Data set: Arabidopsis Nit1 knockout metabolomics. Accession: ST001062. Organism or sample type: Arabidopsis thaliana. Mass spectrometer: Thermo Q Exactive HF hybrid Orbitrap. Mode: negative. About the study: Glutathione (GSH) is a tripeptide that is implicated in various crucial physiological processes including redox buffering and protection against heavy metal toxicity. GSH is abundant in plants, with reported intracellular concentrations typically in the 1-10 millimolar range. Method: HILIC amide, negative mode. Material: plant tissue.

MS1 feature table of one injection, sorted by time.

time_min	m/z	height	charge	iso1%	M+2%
5.98	164.0470	2.3e6	1	10	-
5.98	119.2660	7.7e5	-	-	-
5.98	315.0112	6.7e5	-	-	-
5.98	337.3612	5.4e5	-	-	-
5.98	817.1456	4.8e5	-	-	-
5.98	111.9698	4.0e5	-	-	-
5.98	304.2469	4.0e5	-	-	-
5.98	119.2687	3.9e5	-	-	-
5.98	322.0657	3.5e5	-	-	-
5.98	355.0673	3.4e5	-	-	-
5.98	222.1459	2.7e5	-	-	-
5.99	115.0023	2.8e6	-	-	-
5.99	557.0217	1.2e6	-	-	-
5.99	163.0391	6.1e5	-	-	-
5.99	331.5762	3.9e5	-	-	-
5.99	346.8267	3.8e5	-	-	-
5.99	68.0062	3.3e5	-	-	-
6.00	241.0023	3.3e6	-	-	-
6.00	259.0131	1.1e6	-	-	-
6.00	224.8658	9.3e5	-	-	-
6.00	85.0186	7.9e5	-	-	-
6.00	176.9162	7.9e5	-	-	-
6.00	346.8327	4.7e5	-	-	-
6.00	527.0110	2.7e6	1	19	15
6.00	121.0283	2.3e6	-	-	-
6.00	321.0620	2.2e6	-	-	-
6.00	111.7633	1.9e6	-	-	-
6.00	98.9547	1.9e6	-	-	-
6.00	75.4618	1.4e6	-	-	-
6.00	379.9428	1.1e6	-	-	-
6.00	285.0011	1.1e6	-	-	-
6.00	682.1611	9.0e5	-	-	-
6.00	193.0135	8.5e5	-	-	-
6.00	545.0220	8.2e5	-	-	-
6.00	196.9227	7.5e5	-	-	-
6.00	320.9592	6.9e5	-	-	-
6.00	71.0114	6.7e5	-	-	-
6.00	98.9631	5.5e5	-	-	-
6.00	169.7881	4.7e5	-	-	-
6.00	85.0202	4.5e5	-	-	-
6.00	75.5733	4.1e5	-	-	-
6.00	112.0143	2.9e5	-	-	-
6.01	787.1348	1.5e6	1	32	-
6.01	111.7658	9.9e5	-	-	-
6.01	179.0707	6.7e5	-	-	-
6.01	150.0268	4.6e5	-	-	-
6.01	97.9583	3.5e5	-	-	-
6.02	205.0436	4.6e5	-	-	-
6.02	895.1164	3.9e5	-	-	-
6.03	451.0552	2.9e5	-	-	-
6.03	95.9512	2.5e5	-	-	-
6.04	372.0431	1.8e6	1	17	-
6.04	439.9999	3.8e5	-	-	-
6.04	222.9973	6.7e5	-	-	-
6.04	339.0409	5.6e5	-	-	-
6.04	223.0444	3.0e5	-	-	-
6.05	338.9515	8.3e5	-	-	-
6.05	440.0840	3.1e5	-	-	-
6.05	402.0677	2.7e5	-	-	-
6.05	421.0496	2.6e5	-	-	-
6.06	91.0024	1.8e6	-	-	-
6.06	519.0992	3.1e5	-	-	-
6.07	369.0826	9.5e5	1	20	-
6.07	231.9315	7.5e5	1	15	-
6.07	207.0295	7.0e5	-	-	-
6.07	100.9324	6.5e5	-	-	-
6.07	439.1609	4.8e5	-	-	-
6.07	469.2558	3.5e5	-	-	-
6.07	717.1093	3.3e5	-	-	-
6.07	340.0998	3.1e5	-	-	-
6.07	159.0290	2.5e5	-	-	-
6.07	189.0035	2.2e5	-	-	-
6.07	191.0191	2.4e6	1	8	-
6.07	72.9918	4.0e5	-	-	-
6.07	182.9962	3.0e5	-	-	-
6.07	129.0375	2.8e5	-	-	-
6.08	129.0182	1.9e6	-	-	-
6.08	99.0075	1.0e6	-	-	-
6.08	535.1462	6.9e5	1	28	-
6.08	270.9769	6.3e5	-	-	-
6.08	323.0885	5.7e5	-	-	-
6.08	701.1351	5.7e5	1	29	-
6.09	187.9411	2.3e5	-	-	-
6.10	161.0082	2.6e5	-	-	-
6.10	188.0347	3.3e5	-	-	-
6.10	361.1145	2.9e5	-	-	-
6.11	100.9324	5.5e5	-	-	-
6.12	111.0076	5.6e5	-	-	-
6.13	418.0853	5.8e5	1	17	-
6.13	463.0490	2.9e5	-	-	-
6.13	133.0495	9.4e5	-	-	-
6.13	100.0028	6.0e5	-	-	-
6.13	132.8667	4.7e5	-	-	-
6.13	147.0653	2.5e5	-	-	-
6.14	99.0075	1.3e6	-	-	-
6.14	195.0506	3.0e5	-	-	-
6.14	292.0312	3.0e5	1	20	-
6.14	407.0599	2.7e5	-	-	-
6.15	142.9976	1.7e6	-	-	-
6.15	256.0196	4.5e5	-	-	-
